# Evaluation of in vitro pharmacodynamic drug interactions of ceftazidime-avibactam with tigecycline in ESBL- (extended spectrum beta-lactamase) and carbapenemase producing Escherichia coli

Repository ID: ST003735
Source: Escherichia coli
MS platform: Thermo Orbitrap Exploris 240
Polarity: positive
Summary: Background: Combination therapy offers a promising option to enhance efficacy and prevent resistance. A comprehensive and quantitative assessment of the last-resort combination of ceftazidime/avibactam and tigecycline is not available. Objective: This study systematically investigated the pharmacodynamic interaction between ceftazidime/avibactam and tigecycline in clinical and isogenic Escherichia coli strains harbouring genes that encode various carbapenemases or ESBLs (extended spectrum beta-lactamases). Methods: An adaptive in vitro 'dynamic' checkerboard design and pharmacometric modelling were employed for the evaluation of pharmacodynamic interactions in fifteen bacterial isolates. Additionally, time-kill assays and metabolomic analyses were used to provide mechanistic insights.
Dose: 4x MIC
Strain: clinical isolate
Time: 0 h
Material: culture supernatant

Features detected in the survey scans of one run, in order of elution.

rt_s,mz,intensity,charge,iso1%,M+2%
289,346.233,6.9e5,-,-,-
289,171.103,6.7e5,-,-,-
290,305.174,3.2e6,-,-,-
290,263.124,1.7e6,-,-,-
290,228.416,1.5e6,-,-,-
290,166.078,1.2e6,-,-,-
290,634.307,1.0e6,1,36,-
290,166.095,9.4e5,-,-,-
290,118.065,6.8e5,-,-,-
291,610.355,3.4e6,1,34,-
291,537.255,2.7e6,-,-,-
291,105.070,1.7e6,-,-,-
291,193.105,1.3e6,-,-,-
291,477.281,6.4e5,-,-,-
291,258.182,6.0e5,-,-,-
291,247.107,5.8e6,-,-,-
291,509.239,1.5e6,1,42,-
291,269.136,8.2e5,-,-,-
292,214.086,1.6e6,-,-,-
292,235.152,1.2e6,-,-,-
292,224.143,9.0e5,-,-,-
292,648.311,8.9e5,-,-,-
293,122.096,1.6e6,-,-,-
293,670.344,6.1e5,-,-,-
294,550.323,6.5e6,1,31,-
294,288.191,5.8e6,1,20,-
294,516.338,2.8e6,-,-,-
294,158.096,1.3e6,-,-,-
294,440.213,8.9e5,-,-,-
294,673.391,6.2e5,-,-,-
295,408.213,3.1e6,1,22,-
295,326.147,2.9e6,-,-,-
295,72.081,2.3e6,-,-,-
295,352.163,8.2e5,-,-,-
295,256.120,6.4e5,-,-,-
295,194.117,6.1e5,-,-,-
296,197.128,1.6e6,-,-,-
297,371.265,1.4e6,-,-,-
297,171.113,1.0e6,-,-,-
297,228.419,9.5e5,-,-,-
297,608.364,7.2e5,-,-,-
297,186.112,6.7e5,-,-,-
298,257.174,4.2e6,1,12,-
298,334.176,2.2e6,1,25,-
298,132.080,1.7e6,-,-,-
298,87.093,1.5e6,-,-,-
298,626.397,1.4e6,-,-,-
298,310.173,1.2e6,-,-,-
298,373.255,7.0e5,-,-,-
298,69.070,6.5e5,-,-,-
298,388.198,6.4e5,-,-,-
299,132.099,7.2e6,-,-,-
299,133.099,3.4e6,-,-,-
299,503.271,3.3e6,1,24,-
299,132.122,2.6e6,-,-,-
299,291.134,2.3e6,-,-,-
299,256.165,1.1e6,-,-,-
299,447.202,9.1e5,-,-,-
299,378.202,8.2e5,-,-,-
299,143.118,7.5e5,-,-,-
299,642.349,7.0e5,-,-,-
300,492.212,2.2e6,1,37,-
300,374.147,1.0e6,-,-,-
300,367.105,8.9e5,-,-,-
300,563.354,6.9e5,-,-,-
300,293.160,6.6e5,-,-,-
300,515.354,6.5e5,-,-,-
301,380.218,3.4e6,1,20,-
301,92.110,3.2e6,-,-,-
301,254.152,2.5e6,-,-,-
301,598.323,1.7e6,1,33,-
301,564.338,1.4e6,1,47,-
301,599.375,1.2e6,1,27,-
301,557.296,1.0e6,-,-,-
302,234.149,6.7e6,-,-,-
302,200.164,6.2e6,1,12,-
302,336.191,2.4e6,-,-,-
302,591.280,1.9e6,-,-,-
302,393.210,9.3e5,-,-,-
302,734.316,6.6e5,-,-,-
303,255.158,6.1e6,-,-,-
303,158.117,4.7e6,-,-,-
303,633.359,3.5e6,1,36,-
303,195.113,2.9e6,1,14,-
303,409.184,2.6e6,1,21,-
303,132.108,1.4e6,-,-,-
303,281.098,1.1e6,-,-,-
303,321.155,9.1e5,-,-,-
303,581.336,8.8e5,-,-,-
303,330.202,8.5e5,-,-,-
304,132.104,7.3e6,-,-,-
304,132.106,2.8e6,-,-,-
304,132.082,2.1e6,-,-,-
304,132.123,1.6e6,-,-,-
304,160.108,1.4e6,-,-,-
304,725.338,1.0e6,1,39,-
304,63.541,9.0e5,-,-,-
304,254.215,7.7e5,-,-,-
304,622.343,6.6e5,-,-,-
305,90.055,5.3e6,-,-,-
305,132.098,4.3e6,-,-,-
305,580.333,2.4e6,-,-,-
305,624.382,2.4e6,-,-,-
305,582.295,1.3e6,-,-,-
305,664.413,8.8e5,-,-,-
305,673.391,7.2e5,-,-,-
306,390.169,1.8e6,1,31,-
307,371.240,2.8e6,-,-,-
307,74.060,1.9e6,-,-,-
307,372.176,1.5e6,-,-,-
307,428.250,1.5e6,1,27,-
307,397.256,1.2e6,-,-,-
307,257.186,7.9e5,-,-,-
308,302.207,1.7e6,-,-,-
308,84.081,8.5e5,-,-,-
308,414.234,6.4e5,-,-,-
309,90.055,5.3e6,-,-,-
309,154.086,1.1e6,-,-,-
310,458.228,9.2e5,-,-,-
310,322.176,8.8e5,-,-,-
311,69.070,1.8e6,-,-,-
311,440.250,1.3e6,1,32,-
311,277.168,1.0e6,1,21,-
312,646.391,1.6e6,1,40,-
312,243.116,6.5e5,-,-,-
313,129.102,6.4e6,-,-,-
313,240.145,2.6e6,1,10,-
313,265.112,1.8e6,1,17,-
313,649.391,1.0e6,1,41,-
313,277.085,9.3e5,-,-,-
313,117.102,9.2e5,-,-,-
313,708.428,9.1e5,1,43,-
313,579.299,7.0e5,1,34,25
314,342.145,2.0e6,-,-,-
314,259.144,1.8e6,-,-,-
314,181.097,1.0e6,-,-,-
315,595.326,7.5e6,1,28,-
315,118.086,5.9e6,-,-,-
315,358.119,4.1e6,1,14,8
315,593.365,4.0e6,1,38,9
315,217.137,3.0e6,1,8,-
315,686.422,2.5e6,1,40,-
315,449.216,2.0e6,-,-,-
315,635.375,1.9e6,1,37,-
315,433.242,1.0e6,-,-,-
315,639.319,8.7e5,1,44,-
315,625.337,8.6e5,1,44,-
316,245.132,2.0e6,1,16,-
316,547.327,1.5e6,1,36,-
316,548.311,1.3e6,1,30,-
316,256.097,1.1e6,-,-,-
316,398.168,8.3e5,-,-,-
316,545.311,6.9e5,1,27,-
316,481.265,4.6e6,1,23,-
316,69.070,2.9e6,-,-,-
316,534.295,1.5e6,1,27,-
317,84.081,1.6e6,-,-,-
317,299.233,1.3e6,1,30,-
317,637.358,1.2e6,1,26,-
317,366.202,1.1e6,-,-,-
317,588.359,8.2e5,-,-,-
318,70.065,4.1e6,-,-,-
318,227.139,1.7e6,-,-,-
318,636.406,6.4e5,-,-,-
318,664.401,6.4e5,-,-,-
319,525.302,2.2e6,1,24,-
319,513.281,7.7e5,-,-,-
319,215.146,6.0e5,-,-,-
320,382.245,3.6e6,1,23,-
320,159.113,3.5e6,-,-,-
320,144.102,2.6e6,-,-,-
320,218.151,1.4e6,-,-,-
320,356.218,9.1e5,-,-,-
320,450.219,5.9e5,-,-,-
321,424.207,1.6e6,1,17,-
321,293.113,1.1e6,-,-,-
321,171.149,9.8e5,-,-,-
322,412.184,1.1e6,-,-,-
322,610.307,1.0e6,-,-,-
322,84.081,1.0e6,-,-,-
323,213.123,3.2e6,-,-,-
323,638.423,3.0e6,1,33,-
323,429.270,3.0e6,-,-,-
323,601.391,1.4e6,1,42,-
323,691.422,1.3e6,1,44,-
323,625.391,9.9e5,-,-,-
323,215.133,6.5e5,-,-,-
324,159.113,8.4e6,-,-,-
324,480.301,2.1e6,1,14,-
324,587.376,6.9e5,-,-,-
325,69.070,6.7e6,1,7,-
325,211.144,5.3e6,1,15,-
325,92.110,4.5e6,-,-,-
325,70.065,4.0e6,-,-,-
325,115.086,2.4e6,-,-,-
325,229.167,1.4e6,1,21,-
325,257.161,1.3e6,-,-,-
325,618.323,9.1e5,-,-,-
326,577.337,1.5e6,1,24,-
326,228.418,6.4e5,-,-,-
327,479.297,6.6e6,-,-,-
327,657.378,6.3e6,1,39,7
327,546.349,4.0e6,1,32,-
327,673.352,3.3e6,1,32,8
327,178.086,2.8e6,1,14,-
327,629.386,2.3e6,1,32,-
327,182.092,1.7e6,-,-,-
327,300.191,1.4e6,-,-,-
327,350.147,7.6e5,-,-,-
327,559.381,6.7e5,-,-,-
328,69.070,6.7e6,1,8,-
328,209.103,3.3e6,1,11,-
328,173.128,3.0e6,-,-,-
328,453.211,2.7e6,1,18,-
328,437.237,1.5e6,-,-,-
328,384.159,1.5e6,1,30,-
328,197.128,1.4e6,-,-,-
328,319.199,1.3e6,-,-,-
328,667.368,1.3e6,1,38,-
328,228.179,7.9e5,-,-,-
328,169.133,6.2e5,-,-,-
329,566.321,2.2e6,1,26,-
329,677.407,1.8e6,1,23,-
329,421.160,1.8e6,-,-,-
329,634.344,1.3e6,1,40,-
329,457.263,8.4e5,-,-,-
329,297.155,7.1e5,-,-,-
329,284.172,6.9e5,-,-,-
329,433.276,6.3e5,-,-,-
329,552.254,6.1e5,-,-,-
329,537.339,6.0e5,-,-,-
330,164.070,4.8e6,1,10,-
330,116.082,2.3e6,-,-,-
330,612.359,1.6e6,1,36,-
330,574.344,7.0e5,-,-,-
331,233.161,4.4e6,1,9,-
331,156.042,1.2e6,-,-,-
331,596.376,8.5e5,-,-,-
331,330.202,8.0e5,-,-,-
332,394.197,1.9e6,1,19,-
332,585.360,8.1e5,1,29,-
333,132.065,1.9e6,-,-,-
333,490.185,1.6e6,1,22,-
333,640.402,9.7e5,1,33,-
334,209.128,6.0e6,1,12,-
334,511.251,2.0e6,1,37,-
334,575.321,1.8e6,1,30,-
334,227.152,1.3e6,-,-,-
334,467.261,1.3e6,1,19,-
334,274.187,7.0e5,-,-,-
335,159.076,1.0e6,-,-,-
335,588.302,9.9e5,1,42,-
335,343.234,9.6e5,-,-,-
335,322.176,8.5e5,-,-,-
336,212.139,2.0e6,-,-,-
336,226.161,1.1e6,-,-,-
336,669.360,9.6e5,1,32,-
336,295.153,9.1e5,-,-,-
337,444.213,5.9e6,1,29,3
337,373.160,3.0e6,1,18,-
337,72.081,2.7e6,-,-,-
337,596.339,2.2e6,1,32,-
338,589.322,1.2e6,1,38,-
338,182.081,1.1e6,-,-,-
338,644.331,1.0e6,1,36,-
338,296.162,9.9e5,-,-,-
339,521.260,9.4e5,1,24,-
339,344.193,8.7e5,-,-,-
339,379.205,7.2e5,-,-,-
340,408.213,8.9e5,-,-,-
341,118.083,1.4e6,-,-,-
341,118.103,6.0e5,-,-,-
343,452.250,4.2e6,1,21,-
343,488.319,2.0e6,1,25,-
344,227.102,5.4e6,1,13,-
344,378.202,3.3e6,-,-,-
344,358.161,1.3e6,-,-,-
344,255.158,1.1e6,-,-,-
344,74.060,7.4e5,-,-,-
344,216.136,2.0e6,-,-,-
344,454.266,9.7e5,1,24,-
344,377.185,6.2e5,-,-,-
345,236.168,1.9e6,1,9,-
346,70.065,7.0e6,-,-,-
347,314.218,4.1e6,1,17,-
347,74.060,7.8e5,-,-,-
348,546.349,4.2e6,1,31,-
348,431.297,3.2e6,1,21,-
348,215.157,7.0e5,-,-,-
349,577.297,1.6e6,1,39,-
349,228.418,7.5e5,-,-,-
349,320.163,7.4e5,-,-,-
350,216.136,7.1e6,1,12,-
350,237.123,6.2e6,1,11,-
350,169.133,1.6e6,-,-,-
350,356.158,1.4e6,-,-,-
350,592.333,1.2e6,1,32,-
350,340.184,9.0e5,-,-,-
351,70.064,5.0e6,1,10,-
351,329.134,1.9e6,1,18,-
351,543.265,1.0e6,-,-,-
352,441.234,2.4e6,-,-,-
352,588.359,1.9e6,-,-,-
352,329.149,1.6e6,1,23,-
353,374.228,4.9e6,1,19,-
353,141.066,2.6e6,-,-,-
353,215.149,1.5e6,-,-,-
353,447.223,1.3e6,1,23,-
353,603.370,8.0e5,1,49,-
353,714.354,5.9e5,-,-,-
355,288.191,1.8e6,-,-,-
355,502.323,1.4e6,1,32,-
355,611.375,1.2e6,-,-,-
355,136.075,1.1e6,-,-,-
355,348.203,1.0e6,-,-,-
355,403.255,7.3e5,-,-,-
355,512.271,6.4e5,-,-,-
356,146.117,8.5e6,1,7,-
356,500.307,2.7e6,1,24,-
356,397.244,2.4e6,1,25,-
356,566.318,1.9e6,1,28,-
356,574.344,1.7e6,-,-,-
356,500.223,1.5e6,1,28,-
356,182.081,1.3e6,1,17,-
356,352.186,9.1e5,-,-,-
356,273.155,8.5e5,-,-,-
356,308.158,6.2e5,-,-,-
356,419.226,6.0e5,-,-,-
357,104.053,6.2e6,-,-,-
357,471.281,5.6e6,1,25,-
357,488.307,3.9e6,1,21,-
357,495.281,3.1e6,1,30,-
357,274.176,2.7e6,1,12,-
357,302.150,1.7e6,1,27,-
357,497.260,1.6e6,1,22,-
357,630.316,1.1e6,1,45,-
357,144.102,1.1e6,-,-,-
357,617.386,9.9e5,1,35,-
357,213.160,8.6e5,-,-,-
357,559.344,8.4e5,1,37,-
357,554.317,6.4e5,-,-,-
357,370.174,6.4e5,-,-,-
357,312.132,6.4e5,-,-,-
357,427.255,6.1e5,-,-,-
357,147.113,6.0e5,-,-,-
358,74.060,8.0e5,-,-,-
358,131.118,1.9e6,-,-,-
358,104.070,1.7e6,-,-,-
358,76.076,1.5e6,-,-,-
358,61.010,9.6e5,-,-,-
358,344.145,8.3e5,-,-,-
359,156.072,5.1e6,-,-,-
359,357.213,4.8e6,1,19,-
359,543.313,1.7e6,1,27,-
359,643.347,9.1e5,-,-,-
359,217.097,7.8e5,-,-,-
359,395.169,6.5e5,-,-,-
359,461.242,6.0e5,-,-,-
360,578.321,2.9e6,1,30,-
360,248.110,1.3e6,-,-,-
360,355.161,1.0e6,-,-,-
360,603.316,8.9e5,-,-,-
360,681.384,7.1e5,1,50,-
360,61.778,6.1e5,-,-,-
361,471.292,2.1e6,1,18,11
361,351.172,7.2e5,-,-,-
361,601.264,6.0e5,-,-,-
362,201.123,6.3e6,1,12,-
362,699.340,5.2e6,1,33,-
362,173.128,5.1e6,1,7,-
362,247.117,1.7e6,-,-,-
362,358.161,1.7e6,1,23,-
362,247.104,1.6e6,-,-,-
362,248.108,1.2e6,-,-,-
362,606.316,6.3e5,-,-,-
363,372.156,5.4e6,-,-,-
363,721.322,2.4e6,1,24,-
363,628.300,9.5e5,1,27,-
363,376.154,9.1e5,-,-,-
363,737.296,7.8e5,-,-,-
363,247.101,7.1e5,-,-,-
364,552.251,6.8e6,1,23,12
364,655.314,3.1e6,1,33,-
364,511.287,3.1e6,1,30,11
364,151.057,2.5e6,-,-,-
364,575.321,1.9e6,1,44,-
364,677.296,1.7e6,1,35,-
364,150.054,1.6e6,-,-,-
364,157.097,1.0e6,-,-,-
364,129.102,9.4e5,-,-,-
364,445.265,7.6e5,-,-,-
364,533.268,6.3e5,-,-,-
365,520.279,5.4e6,1,22,-
365,344.104,4.3e6,1,16,-
365,61.011,2.5e6,-,-,-
365,328.130,2.1e6,1,16,-
365,150.053,9.2e5,-,-,-
365,611.288,9.1e5,-,-,-
365,633.270,6.2e5,-,-,-
365,150.064,6.1e5,-,-,-
